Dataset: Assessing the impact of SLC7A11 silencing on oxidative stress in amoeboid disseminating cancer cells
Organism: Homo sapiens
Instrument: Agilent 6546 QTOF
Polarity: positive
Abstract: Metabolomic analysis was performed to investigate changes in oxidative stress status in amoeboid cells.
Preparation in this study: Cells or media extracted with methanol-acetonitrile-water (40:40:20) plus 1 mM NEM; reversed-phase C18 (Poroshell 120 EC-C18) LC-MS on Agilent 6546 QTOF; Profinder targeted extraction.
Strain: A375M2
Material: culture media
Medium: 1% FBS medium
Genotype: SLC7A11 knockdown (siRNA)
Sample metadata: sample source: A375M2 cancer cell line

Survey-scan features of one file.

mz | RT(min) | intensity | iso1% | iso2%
118.085 | 17.73 | 8.3e3 | - | -
249.107 | 17.75 | 7.9e3 | - | -
423.195 | 17.77 | 9.8e3 | - | -
342.369 | 17.77 | 7.8e3 | 31 | -
412.199 | 17.77 | 7.5e3 | - | -
555.179 | 17.77 | 6.5e3 | - | -
539.205 | 17.78 | 2.7e4 | 26 | 9
315.154 | 17.78 | 1.3e4 | 22 | -
310.233 | 17.78 | 1.2e4 | 21 | -
555.376 | 17.82 | 1.7e4 | - | -
682.350 | 17.82 | 7.4e3 | 51 | -
407.164 | 17.83 | 1.3e4 | 23 | -
930.678 | 17.92 | 6.1e3 | - | -
337.232 | 17.93 | 9.0e3 | 35 | -
507.215 | 17.93 | 6.7e3 | 37 | -
353.338 | 17.93 | 5.7e3 | - | -
429.236 | 17.98 | 3.1e4 | - | -
963.497 | 17.98 | 1.8e4 | 62 | 24
943.654 | 17.98 | 1.1e4 | - | -
493.243 | 17.98 | 9.4e3 | 67 | -
300.287 | 18.00 | 7.7e3 | - | -
457.150 | 18.00 | 5.6e3 | - | -
539.242 | 18.02 | 1.2e4 | 34 | 19
425.284 | 18.02 | 9.0e3 | 27 | -
525.226 | 18.03 | 2.3e4 | 36 | 10
555.366 | 18.03 | 2.0e4 | - | -
381.258 | 18.03 | 1.3e4 | 32 | -
471.230 | 18.03 | 1.1e4 | 54 | -
430.240 | 18.03 | 9.2e3 | - | -
430.385 | 18.05 | 7.5e3 | - | -
944.657 | 18.05 | 6.8e3 | - | -
935.444 | 18.05 | 5.5e3 | 69 | -
268.297 | 18.07 | 7.2e3 | - | -
516.376 | 18.07 | 7.2e3 | 41 | -
478.318 | 18.08 | 3.2e4 | 38 | -
555.373 | 18.08 | 2.0e4 | - | -
520.248 | 18.08 | 1.1e4 | 32 | -
105.953 | 18.08 | 5.5e3 | - | -
555.384 | 18.10 | 1.7e4 | 34 | -
569.379 | 18.10 | 7.4e3 | - | -
451.169 | 18.12 | 1.2e4 | 27 | -
312.360 | 18.12 | 5.8e3 | - | -
303.154 | 18.13 | 9.5e3 | - | -
580.335 | 18.13 | 5.6e3 | 52 | -
495.216 | 18.15 | 2.8e4 | 29 | 11
805.550 | 18.15 | 5.9e3 | - | -
601.248 | 18.18 | 2.1e4 | 38 | -
523.211 | 18.22 | 7.4e3 | - | -
729.386 | 18.22 | 7.3e3 | 39 | -
303.061 | 18.22 | 5.5e3 | - | -
167.069 | 18.23 | 2.8e4 | 12 | -
337.102 | 18.23 | 2.0e4 | 20 | -
853.512 | 18.23 | 1.5e4 | 61 | 21
147.079 | 18.23 | 1.1e4 | - | -
121.027 | 18.23 | 9.1e3 | - | -
149.058 | 18.23 | 5.7e3 | - | -
384.092 | 18.25 | 2.2e4 | 22 | -
282.277 | 18.25 | 1.3e4 | - | -
898.494 | 18.25 | 5.9e3 | 63 | -
323.157 | 18.27 | 2.1e4 | 16 | -
339.175 | 18.27 | 1.5e4 | 22 | -
839.281 | 18.27 | 1.4e4 | 45 | 18
337.159 | 18.27 | 8.6e3 | - | -
556.386 | 18.27 | 5.5e3 | - | -
599.233 | 18.30 | 7.9e3 | 38 | -
445.253 | 18.30 | 6.5e3 | - | -
407.165 | 18.32 | 1.2e4 | 21 | -
221.115 | 18.32 | 5.6e3 | - | -
803.537 | 18.33 | 2.7e4 | 63 | 20
673.204 | 18.33 | 6.4e3 | - | -
424.198 | 18.33 | 5.4e3 | - | -
312.360 | 18.35 | 3.6e4 | 25 | -
930.669 | 18.35 | 7.7e3 | - | -
251.235 | 18.37 | 5.4e3 | - | -
400.339 | 18.38 | 1.1e4 | 29 | -
365.190 | 18.38 | 6.3e3 | - | -
423.195 | 18.40 | 2.2e4 | - | -
372.362 | 18.40 | 1.5e4 | 37 | -
309.276 | 18.40 | 9.6e3 | - | -
389.169 | 18.40 | 8.6e3 | - | -
367.149 | 18.40 | 6.4e3 | - | -
284.341 | 18.42 | 7.5e3 | - | -
415.269 | 18.43 | 1.3e4 | - | -
283.261 | 18.43 | 1.2e4 | - | -
653.357 | 18.43 | 5.8e3 | - | -
391.281 | 18.45 | 9.7e3 | - | -
929.669 | 18.47 | 2.4e4 | - | -
226.949 | 18.47 | 8.3e3 | - | -
571.368 | 18.47 | 6.4e3 | - | -
555.366 | 18.50 | 2.2e4 | - | -
186.220 | 18.52 | 2.2e4 | 20 | -
609.331 | 18.52 | 2.1e4 | 40 | 11
328.396 | 18.52 | 7.1e3 | - | -
298.344 | 18.57 | 3.7e4 | 25 | -
398.359 | 18.58 | 6.9e3 | - | -
353.133 | 18.60 | 1.0e4 | 25 | -
572.447 | 18.60 | 6.7e3 | - | -
574.456 | 18.60 | 6.3e3 | - | -
103.954 | 18.62 | 1.1e4 | - | -
556.380 | 18.62 | 6.5e3 | - | -
